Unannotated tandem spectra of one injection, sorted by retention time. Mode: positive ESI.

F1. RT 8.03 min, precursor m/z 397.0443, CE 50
**major [15-50%]** 67.451 69.382 75.399 93.979 292.148 292.193
**dominant [>50%]** 228.400 228.433

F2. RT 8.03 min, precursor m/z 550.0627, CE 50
**minor [4-15%]** 74.588 88.086 111.226 120.204 221.994 227.325
**dominant [>50%]** 228.404 228.436

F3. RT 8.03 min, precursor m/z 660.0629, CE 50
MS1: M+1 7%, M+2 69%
**minor [4-15%]** 73.797 83.428 133.992 257.798
**major [15-50%]** 97.426
**dominant [>50%]** 228.418

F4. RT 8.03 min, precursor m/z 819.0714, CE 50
**dominant [>50%]** 154.817 197.970 201.117 326.731

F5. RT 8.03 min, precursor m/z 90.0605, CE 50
**dominant [>50%]** 43.704 44.049 56.585 56.644 58.681 69.755 70.695 72.571

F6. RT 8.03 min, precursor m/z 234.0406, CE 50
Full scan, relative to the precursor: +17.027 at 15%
**major [15-50%]** 51.870 56.841 230.391
**dominant [>50%]** 228.423

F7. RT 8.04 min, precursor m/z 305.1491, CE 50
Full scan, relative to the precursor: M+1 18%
**dominant [>50%]** 70.065 117.131 254.195 276.214

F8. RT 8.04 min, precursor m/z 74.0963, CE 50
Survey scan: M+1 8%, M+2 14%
**major [15-50%]** 62.632
**dominant [>50%]** 74.096

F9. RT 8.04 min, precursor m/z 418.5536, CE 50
**major [15-50%]** 62.388 163.284
**dominant [>50%]** 228.402 228.432

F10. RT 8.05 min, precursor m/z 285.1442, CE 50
**minor [4-15%]** 64.491 95.438 196.237
**dominant [>50%]** 228.418

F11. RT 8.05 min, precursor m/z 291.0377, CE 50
**major [15-50%]** 69.790 120.624 132.681 143.406 198.675 202.387 237.333
**dominant [>50%]** 98.097 228.411

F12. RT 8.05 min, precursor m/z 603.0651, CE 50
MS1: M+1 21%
**minor [4-15%]** 77.063 122.533 130.459 143.209 237.010 259.391 444.264
**major [15-50%]** 228.438
**dominant [>50%]** 228.406

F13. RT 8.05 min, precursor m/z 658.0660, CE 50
**major [15-50%]** 79.016 102.578 121.702 190.488 214.789 228.398 407.306
**dominant [>50%]** 228.429

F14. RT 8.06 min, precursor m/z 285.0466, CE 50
**minor [4-15%]** 59.510 67.832 78.878
**major [15-50%]** 228.397
**dominant [>50%]** 228.429

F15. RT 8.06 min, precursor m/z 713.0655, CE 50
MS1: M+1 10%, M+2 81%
**major [15-50%]** 75.880 79.274 80.620 112.543 133.062 150.359 151.221 190.540 462.078
**dominant [>50%]** 228.401 228.434

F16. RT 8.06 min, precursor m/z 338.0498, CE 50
**major [15-50%]** 53.203 94.793 135.286 177.500 258.979 311.102
**dominant [>50%]** 228.411

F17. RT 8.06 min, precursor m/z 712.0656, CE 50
**dominant [>50%]** 94.003 121.033 297.041 589.011

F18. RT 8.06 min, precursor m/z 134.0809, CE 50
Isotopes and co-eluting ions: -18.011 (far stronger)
**dominant [>50%]** 40.469 51.750 105.311 124.868

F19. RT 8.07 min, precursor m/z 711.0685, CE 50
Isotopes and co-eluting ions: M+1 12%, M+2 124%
**minor [4-15%]** 84.359 103.952 107.960 113.503 187.484
**major [15-50%]** 228.397
**dominant [>50%]** 228.429

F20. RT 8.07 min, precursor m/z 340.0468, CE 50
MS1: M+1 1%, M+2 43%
**dominant [>50%]** 242.307 269.852 298.104 316.179

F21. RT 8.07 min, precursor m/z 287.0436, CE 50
**minor [4-15%]** 50.480 75.293 79.447 108.392 123.342 249.627
**dominant [>50%]** 228.417

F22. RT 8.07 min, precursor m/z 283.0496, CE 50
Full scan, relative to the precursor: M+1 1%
**major [15-50%]** 54.328 182.463
**dominant [>50%]** 228.400 228.432

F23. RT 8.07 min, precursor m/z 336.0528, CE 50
**minor [4-15%]** 71.617 72.491 81.572 86.723 141.882 153.344 218.965 307.707
**major [15-50%]** 228.397
**dominant [>50%]** 228.429

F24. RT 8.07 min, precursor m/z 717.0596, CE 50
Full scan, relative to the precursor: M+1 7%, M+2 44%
**major [15-50%]** 93.655 220.328 258.454
**dominant [>50%]** 228.411

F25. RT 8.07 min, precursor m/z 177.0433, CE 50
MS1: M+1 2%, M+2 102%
**dominant [>50%]** 59.324 61.168

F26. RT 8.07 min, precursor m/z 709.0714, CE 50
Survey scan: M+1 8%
**dominant [>50%]** 99.103 155.165 379.656 603.240

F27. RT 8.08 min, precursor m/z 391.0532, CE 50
**minor [4-15%]** 67.658 70.778 111.273 152.380 164.420 182.805 230.516 342.853
**major [15-50%]** 228.440
**dominant [>50%]** 228.409

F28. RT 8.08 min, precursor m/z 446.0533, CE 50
**minor [4-15%]** 56.117 58.756 59.451 74.602 84.802 119.002 132.294 172.527
**dominant [>50%]** 228.418

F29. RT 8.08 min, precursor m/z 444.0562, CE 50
**major [15-50%]** 59.855 69.777 74.433 242.380
**dominant [>50%]** 228.403 228.432

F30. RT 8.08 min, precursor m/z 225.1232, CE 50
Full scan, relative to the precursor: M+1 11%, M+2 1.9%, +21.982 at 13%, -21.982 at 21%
**dominant [>50%]** 61.964 86.097 176.895 197.129 225.126

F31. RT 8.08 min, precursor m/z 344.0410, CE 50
**major [15-50%]** 51.184 52.139 66.595 303.115
**dominant [>50%]** 50.733 89.530 148.768 228.424

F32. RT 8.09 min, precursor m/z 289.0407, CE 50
**dominant [>50%]** 59.037 87.054 105.100 282.347

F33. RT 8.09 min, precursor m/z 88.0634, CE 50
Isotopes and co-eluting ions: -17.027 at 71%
**dominant [>50%]** 42.550 46.112 56.706 75.146

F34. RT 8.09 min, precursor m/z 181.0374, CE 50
**dominant [>50%]** 44.574 77.575

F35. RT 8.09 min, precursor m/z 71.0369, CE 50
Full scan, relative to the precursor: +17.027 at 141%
**dominant [>50%]** 40.017 41.742 43.027 43.335 43.436 45.606 50.809 51.071 51.514 53.755 53.790 54.891 55.193 56.009 56.278 56.922 59.334 60.461 61.126 63.963 64.083 64.985 65.031 66.043 66.215 66.322 68.077

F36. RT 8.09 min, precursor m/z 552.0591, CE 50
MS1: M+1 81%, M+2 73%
**major [15-50%]** 76.993 84.882 129.326 148.060 347.469
**dominant [>50%]** 228.401 228.433

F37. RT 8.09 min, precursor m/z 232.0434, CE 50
**minor [4-15%]** 51.934 96.673 158.485
**dominant [>50%]** 228.427

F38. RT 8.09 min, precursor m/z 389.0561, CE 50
**dominant [>50%]** 67.902 148.994 284.750 291.101 374.004

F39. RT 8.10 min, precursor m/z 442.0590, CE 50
**dominant [>50%]** 92.075 94.872 96.800 157.678 228.407 228.431 355.363

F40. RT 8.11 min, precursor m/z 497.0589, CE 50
**major [15-50%]** 56.429 69.869 94.755 101.417 138.953 225.639
**dominant [>50%]** 228.399 228.429

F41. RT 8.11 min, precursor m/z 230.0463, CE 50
**major [15-50%]** 53.162 54.840 62.623 65.119 65.124 67.652 95.037 95.439 209.346 213.011
**dominant [>50%]** 228.408

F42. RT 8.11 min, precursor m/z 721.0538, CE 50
**minor [4-15%]** 95.364 165.464 200.134 210.728 275.126
**dominant [>50%]** 228.417

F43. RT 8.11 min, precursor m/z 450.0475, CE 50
**major [15-50%]** 63.990 66.521 110.582 116.630 133.235 201.295 207.357 290.766 316.254
**dominant [>50%]** 228.411

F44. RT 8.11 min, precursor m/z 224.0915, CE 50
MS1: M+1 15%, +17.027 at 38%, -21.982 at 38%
**dominant [>50%]** 51.759 57.314 80.040 158.307 171.582 187.321 221.399

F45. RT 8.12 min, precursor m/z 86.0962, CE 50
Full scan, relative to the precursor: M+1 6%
**major [15-50%]** 44.049
**dominant [>50%]** 86.096

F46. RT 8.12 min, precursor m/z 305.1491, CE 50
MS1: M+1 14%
**minor [4-15%]** 74.053 78.680 150.547
**major [15-50%]** 70.065 142.650
**dominant [>50%]** 228.418

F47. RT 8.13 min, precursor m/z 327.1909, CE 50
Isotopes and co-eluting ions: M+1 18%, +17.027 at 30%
**major [15-50%]** 114.386
**dominant [>50%]** 182.117 228.403

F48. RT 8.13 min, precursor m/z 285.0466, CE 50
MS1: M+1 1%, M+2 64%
**trace [<4%]** 56.945 78.080
**minor [4-15%]** 56.351 61.124 67.777 72.400 136.799 177.235
**dominant [>50%]** 228.418

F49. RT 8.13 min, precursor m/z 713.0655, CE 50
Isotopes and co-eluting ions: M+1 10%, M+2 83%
**minor [4-15%]** 88.647 126.947 141.918 146.674 193.130 263.531 263.566
**dominant [>50%]** 228.418

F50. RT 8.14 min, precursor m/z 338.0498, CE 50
**major [15-50%]** 51.134 71.300 88.103 98.616 130.654 164.531 171.936
**dominant [>50%]** 228.409

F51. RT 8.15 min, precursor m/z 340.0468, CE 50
**dominant [>50%]** 62.007 70.948 94.037 150.834 152.197 158.183 264.197 299.026

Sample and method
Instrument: Thermo Orbitrap Exploris 240
Run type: blank
Run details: material: Bacterial cells
Title: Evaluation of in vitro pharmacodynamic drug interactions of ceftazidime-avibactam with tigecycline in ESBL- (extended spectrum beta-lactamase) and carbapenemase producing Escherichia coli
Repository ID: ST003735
